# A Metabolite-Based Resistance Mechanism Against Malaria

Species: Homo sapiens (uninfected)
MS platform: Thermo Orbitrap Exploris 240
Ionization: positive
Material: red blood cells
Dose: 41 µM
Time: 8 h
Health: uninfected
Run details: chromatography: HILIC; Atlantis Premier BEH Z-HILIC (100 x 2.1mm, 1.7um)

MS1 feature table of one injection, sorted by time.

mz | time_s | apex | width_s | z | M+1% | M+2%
893.8761 | 987 | 1.0e5 | 14 | - | - | -
891.8215 | 987 | 8.9e4 | 6 | - | - | -
802.2603 | 987 | 6.9e4 | 14 | - | - | -
845.8620 | 987 | 6.4e4 | 5 | - | - | -
845.9402 | 987 | 5.9e4 | 5 | - | - | -
888.9389 | 987 | 5.7e4 | 11 | - | - | -
841.9990 | 987 | 5.4e4 | 8 | - | - | -
144.9818 | 987 | 5.2e4 | 28 | - | - | -
759.2005 | 988 | 2.2e5 | 13 | - | - | -
799.6323 | 988 | 1.6e5 | 8 | - | - | -
844.4966 | 988 | 1.5e5 | 6 | - | - | -
846.7177 | 988 | 1.2e5 | 7 | - | - | -
893.9350 | 988 | 1.1e5 | 13 | - | - | -
714.9756 | 988 | 9.7e4 | 16 | - | - | -
797.9471 | 988 | 9.3e4 | 20 | - | - | -
797.5253 | 988 | 8.5e4 | 9 | - | - | -
845.8302 | 988 | 8.3e4 | 11 | - | - | -
890.3504 | 988 | 7.7e4 | 10 | - | - | -
889.9395 | 988 | 7.1e4 | 14 | - | - | -
849.1072 | 988 | 6.8e4 | 10 | - | - | -
845.8859 | 988 | 6.2e4 | 12 | - | - | -
899.4047 | 988 | 6.0e4 | 4 | - | - | -
889.7024 | 988 | 5.5e4 | 11 | - | - | -
352.2450 | 988 | 4.8e4 | 20 | - | - | -
799.3692 | 988 | 5.1e5 | 47 | - | - | -
799.4745 | 988 | 3.9e5 | 50 | - | - | -
796.3143 | 988 | 1.4e5 | 27 | - | - | -
796.2097 | 988 | 1.3e5 | 12 | - | - | -
799.8397 | 988 | 1.2e5 | 7 | - | - | -
721.2385 | 988 | 1.1e5 | 25 | - | - | -
802.3650 | 988 | 9.8e4 | 6 | - | - | -
889.7620 | 988 | 9.6e4 | 11 | - | - | -
894.1709 | 988 | 9.5e4 | 10 | - | - | -
844.2735 | 988 | 9.4e4 | 16 | 3 | 118 | -
757.7009 | 988 | 7.8e4 | 8 | - | - | -
839.4974 | 988 | 7.3e4 | 18 | - | - | -
847.1635 | 988 | 7.1e4 | 9 | - | - | -
889.5848 | 988 | 7.0e4 | 9 | - | - | -
802.0518 | 988 | 7.0e4 | 8 | - | - | -
896.5804 | 988 | 6.1e4 | 5 | - | - | -
849.3292 | 988 | 6.0e4 | 6 | - | - | -
839.5541 | 988 | 5.9e4 | 5 | - | - | -
849.4961 | 988 | 4.8e4 | 6 | - | - | -
850.1593 | 988 | 4.4e4 | 6 | 3 | 207 | -
840.3312 | 989 | 1.4e5 | 27 | - | - | -
375.3209 | 989 | 1.4e5 | 48 | - | - | -
840.3873 | 989 | 1.3e5 | 6 | - | - | -
759.7506 | 989 | 1.1e5 | 11 | - | - | -
798.9457 | 989 | 1.0e5 | 8 | - | - | -
796.2620 | 989 | 9.8e4 | 24 | - | - | -
800.1031 | 989 | 9.8e4 | 35 | - | - | -
832.2705 | 989 | 8.2e4 | 17 | - | - | -
888.1150 | 989 | 8.2e4 | 18 | - | - | -
896.2133 | 989 | 7.8e4 | 4 | - | - | -
891.4690 | 989 | 7.7e4 | 17 | - | - | -
838.7741 | 989 | 6.6e4 | 15 | - | - | -
273.2531 | 989 | 6.4e4 | 43 | - | - | -
279.0927 | 989 | 4.8e4 | 16 | - | - | -
186.9806 | 990 | 2.4e5 | 346 | - | - | -
797.4746 | 990 | 2.0e5 | 13 | - | - | -
801.4184 | 990 | 1.0e5 | 8 | - | - | -
723.5247 | 990 | 1.0e5 | 8 | - | - | -
843.2756 | 990 | 1.0e5 | 15 | - | - | -
796.0497 | 990 | 6.6e4 | 10 | - | - | -
795.9472 | 990 | 6.6e4 | 7 | - | - | -
182.1647 | 990 | 6.1e4 | 50 | - | - | -
892.7042 | 990 | 5.8e4 | 6 | - | - | -
336.3102 | 990 | 4.6e4 | 9 | - | - | -
892.4108 | 991 | 1.2e5 | 23 | - | - | -
760.2997 | 991 | 1.1e5 | 10 | - | - | -
846.6620 | 991 | 1.0e5 | 30 | - | - | -
896.1369 | 991 | 8.3e4 | 40 | - | - | -
800.1550 | 991 | 6.9e4 | 12 | - | - | -
832.1274 | 991 | 6.8e4 | 8 | - | - | -
858.1696 | 991 | 5.8e4 | 8 | - | - | -
888.3479 | 991 | 5.7e4 | 6 | - | - | -
799.1055 | 992 | 2.5e5 | 22 | - | - | -
846.9398 | 992 | 1.0e5 | 8 | 1 | 71 | -
848.1610 | 992 | 7.1e4 | 12 | - | - | -
801.9460 | 992 | 6.4e4 | 6 | - | - | -
841.8860 | 992 | 5.4e4 | 11 | - | - | -
846.2186 | 992 | 5.3e4 | 10 | - | - | -
759.3509 | 993 | 4.5e5 | 12 | - | - | -
757.1003 | 993 | 1.7e5 | 9 | 2 | 52 | -
841.7773 | 993 | 1.1e5 | 19 | - | - | -
721.1911 | 993 | 1.1e5 | 27 | - | - | -
896.4445 | 993 | 9.4e4 | 7 | - | - | -
832.4131 | 993 | 8.2e4 | 19 | - | - | -
761.5493 | 993 | 8.2e4 | 11 | - | - | -
798.1034 | 993 | 8.2e4 | 11 | - | - | -
802.3120 | 993 | 8.0e4 | 40 | - | - | -
843.1113 | 993 | 7.8e4 | 19 | - | - | -
845.1656 | 993 | 7.5e4 | 32 | - | - | -
723.4311 | 993 | 6.7e4 | 9 | - | - | -
757.1511 | 994 | 3.0e5 | 9 | - | - | -
799.0525 | 994 | 1.6e5 | 17 | - | - | -
857.9686 | 994 | 1.3e5 | 7 | - | - | -
714.4741 | 994 | 9.9e4 | 15 | - | - | -
757.5513 | 994 | 9.8e4 | 7 | - | - | -
796.3671 | 994 | 8.7e4 | 12 | - | - | -
893.9949 | 994 | 8.0e4 | 6 | - | - | -
797.7884 | 994 | 7.4e4 | 17 | - | - | -
840.5544 | 995 | 1.0e5 | 4 | - | - | -
892.5858 | 995 | 8.4e4 | 11 | - | - | -
891.3517 | 995 | 8.3e4 | 10 | - | - | -
858.2805 | 995 | 7.2e4 | 5 | - | - | -
847.1088 | 995 | 6.7e4 | 22 | - | - | -
723.3345 | 996 | 2.3e5 | 9 | - | - | -
723.2870 | 996 | 2.2e5 | 5 | - | - | -
844.4406 | 996 | 1.4e5 | 16 | - | - | -
894.0539 | 996 | 1.1e5 | 33 | - | - | -
896.0583 | 996 | 9.2e4 | 21 | - | - | -
847.0542 | 996 | 8.6e4 | 13 | - | - | -
797.6829 | 996 | 8.1e4 | 14 | - | - | -
799.8909 | 996 | 6.5e4 | 8 | - | - | -
832.4858 | 996 | 5.4e4 | 6 | - | - | -
143.9586 | 996 | 4.3e4 | 44 | - | - | -
798.0515 | 997 | 1.6e5 | 22 | - | - | -
850.3313 | 997 | 6.1e4 | 6 | - | - | -
800.5776 | 998 | 1.6e5 | 20 | - | - | -
842.2754 | 998 | 1.3e5 | 18 | - | - | -
842.1096 | 998 | 1.3e5 | 6 | - | - | -
841.9979 | 998 | 9.0e4 | 6 | - | - | -
892.6439 | 998 | 7.0e4 | 15 | - | - | -
844.8306 | 999 | 1.4e5 | 18 | - | - | -
844.2199 | 999 | 9.9e4 | 10 | 2 | 148 | -
798.7364 | 999 | 9.0e4 | 7 | - | - | -
891.7034 | 999 | 8.8e4 | 9 | - | - | -
893.7022 | 999 | 8.1e4 | 8 | - | - | -
796.1037 | 999 | 6.5e4 | 35 | - | - | -
388.2533 | 999 | 4.4e4 | 6 | - | - | -
798.1036 | 1000 | 1.9e5 | 17 | - | - | -
800.6298 | 1000 | 1.8e5 | 20 | - | - | -
797.8411 | 1000 | 1.2e5 | 6 | - | - | -
891.8216 | 1000 | 1.2e5 | 9 | - | - | -
846.4402 | 1000 | 9.3e4 | 43 | - | - | -
798.9463 | 1000 | 8.1e4 | 9 | - | - | -
840.2197 | 1000 | 8.1e4 | 6 | - | - | -
842.6100 | 1000 | 2.4e5 | 16 | - | - | -
892.5267 | 1000 | 1.7e5 | 7 | - | - | -
800.6834 | 1000 | 1.5e5 | 16 | - | - | -
800.3146 | 1000 | 1.4e5 | 15 | - | - | -
894.7617 | 1000 | 1.2e5 | 5 | - | - | -
800.2086 | 1000 | 1.2e5 | 15 | - | - | -
840.2743 | 1000 | 1.2e5 | 14 | - | - | -
841.9433 | 1000 | 1.0e5 | 15 | - | - | -
760.3482 | 1000 | 1.0e5 | 25 | - | - | -
842.0523 | 1000 | 9.2e4 | 8 | 3 | 214 | -
803.0490 | 1000 | 8.4e4 | 13 | - | - | -
804.6795 | 1000 | 6.8e4 | 6 | - | - | -
842.4433 | 1001 | 2.3e5 | 7 | - | - | -
760.6502 | 1001 | 2.1e5 | 11 | - | - | -
892.2336 | 1001 | 2.0e5 | 11 | - | - | -
758.4989 | 1001 | 1.8e5 | 18 | - | - | -
714.8084 | 1001 | 1.8e5 | 12 | - | - | -
892.2922 | 1001 | 1.5e5 | 12 | - | - | -
800.7360 | 1001 | 1.4e5 | 4 | 1 | 70 | -
800.3670 | 1001 | 1.3e5 | 22 | - | - | -
896.2904 | 1001 | 1.3e5 | 8 | - | - | -
893.5865 | 1001 | 1.2e5 | 24 | - | - | -
894.5838 | 1001 | 1.1e5 | 17 | - | - | -
151.0318 | 1001 | 1.1e5 | 7 | - | - | -
299.9630 | 1001 | 9.8e4 | 18 | - | - | -
861.9627 | 1001 | 9.2e4 | 10 | - | - | -
272.9411 | 1001 | 7.6e4 | 17 | - | - | -
840.1650 | 1001 | 6.7e4 | 14 | - | - | -
241.9992 | 1002 | 4.7e5 | 8 | 1 | 20 | 24
223.9885 | 1002 | 4.4e5 | 8 | 1 | 24 | 24
192.0614 | 1002 | 3.0e5 | 8 | - | - | -
337.9687 | 1002 | 2.8e5 | 8 | 1 | 36 | 50
891.8797 | 1002 | 2.3e5 | 8 | - | - | -
859.6649 | 1002 | 2.3e5 | 13 | - | - | -
798.3670 | 1002 | 2.2e5 | 15 | - | - | -
893.4693 | 1002 | 2.1e5 | 7 | - | - | -
423.9541 | 1002 | 2.1e5 | 7 | - | - | -
892.1153 | 1002 | 1.8e5 | 15 | - | - | -
842.3313 | 1002 | 1.8e5 | 17 | 3 | 176 | -
893.4112 | 1002 | 1.7e5 | 21 | - | - | -
859.7656 | 1002 | 1.6e5 | 15 | - | - | -
798.3152 | 1002 | 1.6e5 | 15 | - | - | -
845.9411 | 1002 | 1.2e5 | 27 | 3 | 117 | -
355.9793 | 1002 | 1.1e5 | 7 | - | - | -
850.2170 | 1002 | 1.0e5 | 14 | - | - | -
758.4498 | 1002 | 1.0e5 | 17 | - | - | -
496.9078 | 1002 | 9.0e4 | 4 | - | - | -
311.9713 | 1002 | 8.8e4 | 5 | - | - | -
722.4765 | 1002 | 8.7e4 | 6 | - | - | -
805.4172 | 1002 | 8.6e4 | 10 | - | - | -
716.6399 | 1002 | 7.7e4 | 7 | - | - | -
838.9405 | 1002 | 7.2e4 | 18 | - | - | -
895.9367 | 1002 | 6.8e4 | 7 | - | - | -
146.1649 | 1003 | 2.7e5 | 11 | - | - | -
94.0448 | 1003 | 2.4e5 | 7 | - | - | -
842.4980 | 1003 | 2.3e5 | 15 | - | - | -
800.5251 | 1003 | 2.1e5 | 8 | - | - | -
146.0296 | 1003 | 2.0e5 | 8 | - | - | -
798.5259 | 1003 | 1.9e5 | 5 | - | - | -
798.1567 | 1003 | 1.8e5 | 10 | - | - | -
844.1629 | 1003 | 1.6e5 | 16 | - | - | -
309.9739 | 1003 | 1.6e5 | 8 | - | - | -
